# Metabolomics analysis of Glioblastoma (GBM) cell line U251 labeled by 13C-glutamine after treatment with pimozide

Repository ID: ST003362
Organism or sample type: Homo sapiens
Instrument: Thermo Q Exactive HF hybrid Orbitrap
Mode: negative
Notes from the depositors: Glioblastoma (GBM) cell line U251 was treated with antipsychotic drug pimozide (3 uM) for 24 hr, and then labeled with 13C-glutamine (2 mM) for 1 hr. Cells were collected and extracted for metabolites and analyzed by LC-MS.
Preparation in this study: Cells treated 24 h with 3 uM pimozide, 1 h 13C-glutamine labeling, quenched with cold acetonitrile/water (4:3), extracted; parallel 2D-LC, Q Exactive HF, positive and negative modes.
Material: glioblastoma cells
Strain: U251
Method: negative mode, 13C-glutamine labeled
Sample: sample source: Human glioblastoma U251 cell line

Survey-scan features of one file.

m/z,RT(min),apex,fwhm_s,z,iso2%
198.803,22.12,2.6e5,1,-,-
230.827,22.12,2.6e5,1,-,-
512.877,22.12,2.5e5,1,-,-
170.944,22.12,2.4e5,1,-,-
792.861,22.12,2.4e5,1,-,-
543.874,22.12,2.4e5,1,-,-
113.981,22.12,2.3e5,1,-,-
200.998,22.12,2.3e5,1,-,-
250.994,22.12,2.2e5,1,-,-
210.884,22.12,2.2e5,1,-,-
536.886,22.12,2.2e5,1,-,-
335.836,22.12,2.0e5,1,-,-
107.934,22.12,1.9e5,1,-,-
537.898,22.12,1.8e5,1,-,-
228.829,22.12,1.8e5,1,-,-
196.805,22.12,1.8e5,1,-,-
235.824,22.12,1.8e5,1,-,-
64.945,22.12,1.7e5,1,-,-
152.991,22.12,1.5e5,1,-,-
503.881,22.12,1.5e5,1,-,-
738.887,22.12,1.4e5,1,-,-
611.861,22.12,1.4e5,1,-,-
152.925,22.12,1.3e5,1,-,-
367.906,22.12,6.6e5,1,1,-
339.910,22.12,6.1e5,1,1,-
600.852,22.12,5.9e5,1,-,-
435.893,22.12,4.8e5,1,1,-
105.936,22.12,4.5e5,1,-,-
534.861,22.12,4.4e5,1,-,-
475.885,22.12,3.9e5,1,-,-
668.840,22.12,3.2e5,1,-,-
341.871,22.12,3.1e5,1,-,-
112.006,22.12,3.0e5,1,-,-
339.874,22.12,3.0e5,0,-,-
602.848,22.12,2.9e5,1,-,-
128.960,22.12,2.6e5,1,-,-
86.008,22.12,2.3e5,180,-,-
109.986,22.12,2.3e5,1,-,-
264.934,22.12,1.6e5,1,-,-
200.800,22.12,1.6e5,1,-,-
121.913,22.12,1.5e5,1,-,-
736.828,22.12,1.3e5,1,-,-
532.865,22.12,1.3e6,1,-,-
478.893,22.12,7.1e5,1,-,-
102.902,22.12,7.0e5,1,-,-
144.894,22.12,5.3e5,1,-,-
393.893,22.12,5.1e5,1,-,-
546.880,22.12,4.7e5,1,-,-
394.891,22.12,4.2e5,1,-,-
386.861,22.12,4.1e5,1,-,-
400.883,22.12,3.0e5,1,-,-
480.889,22.12,2.8e5,1,-,-
614.868,22.12,2.8e5,1,-,-
388.857,22.12,2.6e5,1,-,-
332.896,22.12,2.4e5,1,1,16
548.877,22.12,1.7e5,1,-,-
200.913,22.12,1.6e5,1,-,-
182.921,22.12,1.6e5,1,-,-
313.934,22.12,1.6e5,1,-,-
454.849,22.12,1.5e5,1,-,-
212.881,22.12,1.5e5,1,-,-
424.922,22.12,1.4e5,1,-,-
202.911,22.12,1.4e5,1,-,-
342.919,22.12,1.0e6,1,-,-
274.931,22.12,7.8e5,1,-,-
257.918,22.12,6.4e5,1,-,-
325.905,22.12,5.0e5,1,-,-
544.821,22.12,4.2e5,1,-,-
182.901,22.12,4.0e5,1,-,-
344.914,22.12,3.7e5,1,-,-
276.927,22.12,3.1e5,1,-,-
546.816,22.12,3.1e5,1,-,-
318.874,22.12,2.8e5,1,-,-
261.915,22.12,2.4e5,1,-,-
558.837,22.12,2.3e5,1,-,-
320.871,22.12,2.2e5,1,-,-
614.806,22.12,2.1e5,1,-,-
264.909,22.12,2.0e5,1,-,-
487.843,22.12,1.7e5,1,-,-
214.911,22.12,1.4e5,1,-,-
408.846,22.13,1.0e6,1,1,66
102.933,22.13,1.0e6,1,-,-
476.834,22.13,7.4e5,1,-,-
145.919,22.13,6.0e5,1,-,-
478.829,22.13,6.0e5,1,-,-
173.926,22.13,5.2e5,1,-,-
422.862,22.13,4.6e5,1,-,-
104.929,22.13,4.0e5,1,-,-
115.921,22.13,3.8e5,1,-,-
196.922,22.13,3.8e5,1,-,-
144.923,22.13,3.7e5,1,-,-
490.848,22.13,3.3e5,1,-,-
326.903,22.13,3.1e5,1,-,-
419.855,22.13,2.9e5,1,1,46
191.924,22.13,2.8e5,1,-,-
424.857,22.13,2.7e5,1,-,-
115.929,22.13,2.6e5,1,-,-
492.845,22.13,2.6e5,1,-,-
129.936,22.13,2.5e5,1,-,-
405.848,22.13,2.2e5,1,-,-
412.837,22.13,2.0e5,1,-,-
480.826,22.13,2.0e5,1,-,-
158.978,22.13,1.9e5,1,-,-
242.943,22.13,1.7e5,1,-,-
116.949,22.13,1.7e5,1,-,-
273.127,22.13,1.6e5,1,-,-
187.889,22.13,1.5e5,1,-,-
473.836,22.13,1.3e5,1,-,-
430.862,22.13,1.3e5,1,-,-
230.955,22.13,1.2e6,2,-,-
206.944,22.13,1.2e6,1,-,-
148.939,22.13,1.1e6,1,-,-
174.956,22.13,1.0e6,1,-,-
187.942,22.13,9.9e5,3,1,-
90.933,22.13,9.1e5,1,-,-
256.955,22.13,7.2e5,2,-,-
362.875,22.13,6.9e5,2,1,-
160.939,22.13,6.6e5,1,-,-
344.851,22.13,6.4e5,1,1,26
354.875,22.13,6.4e5,1,-,-
337.861,22.13,5.6e5,1,-,-
323.872,22.13,5.3e5,1,1,35
145.942,22.13,5.2e5,1,-,-
356.870,22.13,4.7e5,1,-,-
208.940,22.13,4.4e5,1,-,-
150.934,22.13,4.1e5,1,-,-
245.947,22.13,3.8e5,3,-,-
92.929,22.13,3.6e5,1,-,-
186.932,22.13,3.3e5,2,-,-
220.988,22.13,3.1e5,2,-,-
229.937,22.13,3.1e5,3,-,-
351.867,22.13,3.0e5,1,-,-
339.857,22.13,3.0e5,1,-,-
162.934,22.13,2.7e5,1,-,-
330.830,22.13,2.5e5,1,-,-
332.826,22.13,2.4e5,1,-,-
89.926,22.13,2.2e5,1,-,-
150.916,22.13,2.1e5,1,-,-
490.785,22.13,2.0e5,1,-,-
488.788,22.13,2.0e5,1,-,-
390.871,22.13,1.9e5,2,-,-
203.946,22.13,1.9e5,1,-,-
337.915,22.13,1.9e5,2,-,-
193.925,22.13,1.8e5,1,-,-
406.847,22.13,1.7e5,1,-,-
229.916,22.13,1.7e5,2,-,-
250.887,22.13,1.6e5,1,-,-
110.984,22.13,1.6e5,2,-,-
358.867,22.13,1.5e5,1,-,-
87.934,22.13,1.5e5,1,-,-
319.906,22.13,1.4e5,1,-,-
352.873,22.13,1.4e5,2,-,-
338.859,22.13,5.4e5,2,-,-
204.956,22.13,4.6e5,2,-,-
138.891,22.13,3.1e5,2,-,-
348.858,22.13,1.9e5,3,-,-
309.856,22.13,1.5e5,2,-,-
184.897,22.13,1.3e5,1,-,-
68.014,22.13,2.5e5,119,-,-
258.915,22.14,3.2e5,16,-,-
170.833,22.15,1.3e5,2,-,-
223.901,22.15,1.4e5,8,-,-
221.903,22.17,2.7e5,4,-,-
166.833,22.17,1.5e5,4,-,-
232.764,22.17,3.5e5,7,-,-
158.847,22.17,2.9e5,4,-,-
255.822,22.17,1.2e6,4,-,-
257.819,22.17,1.2e6,4,-,-
259.815,22.17,4.1e5,4,-,-
221.842,22.17,3.1e5,6,-,-
234.761,22.17,2.7e5,8,-,-
230.766,22.17,2.3e5,7,-,-
193.815,22.17,2.4e5,3,-,-
180.900,22.18,5.6e5,45,-,-
201.802,22.18,5.1e5,3,-,-
179.841,22.18,7.0e5,4,-,-
161.850,22.18,3.9e5,4,-,-
213.873,22.18,2.6e5,5,-,-
136.910,22.18,2.5e5,45,-,-
183.835,22.18,2.0e5,4,-,-
181.838,22.19,6.0e5,5,-,-
203.844,22.19,3.8e5,4,-,-
177.845,22.19,1.7e5,4,-,-
127.870,22.19,1.3e6,4,1,16
225.897,22.19,1.1e6,15,-,-
265.850,22.19,5.9e5,7,-,-
267.847,22.19,4.3e5,7,-,-
219.845,22.19,4.3e5,7,-,-
163.847,22.19,3.5e5,4,-,-
227.894,22.19,3.5e5,14,-,-
187.873,22.19,3.0e5,6,-,-
123.878,22.19,1.4e5,4,-,-
191.866,22.21,3.0e5,7,-,-
117.929,22.22,3.2e5,7,-,-
114.934,22.22,1.3e5,7,-,-
189.869,22.22,5.6e5,7,-,-
232.858,22.22,2.6e5,3,-,-
222.830,22.22,2.0e5,4,-,-
87.009,22.22,1.5e5,8,-,-
224.827,22.22,1.7e5,4,-,-
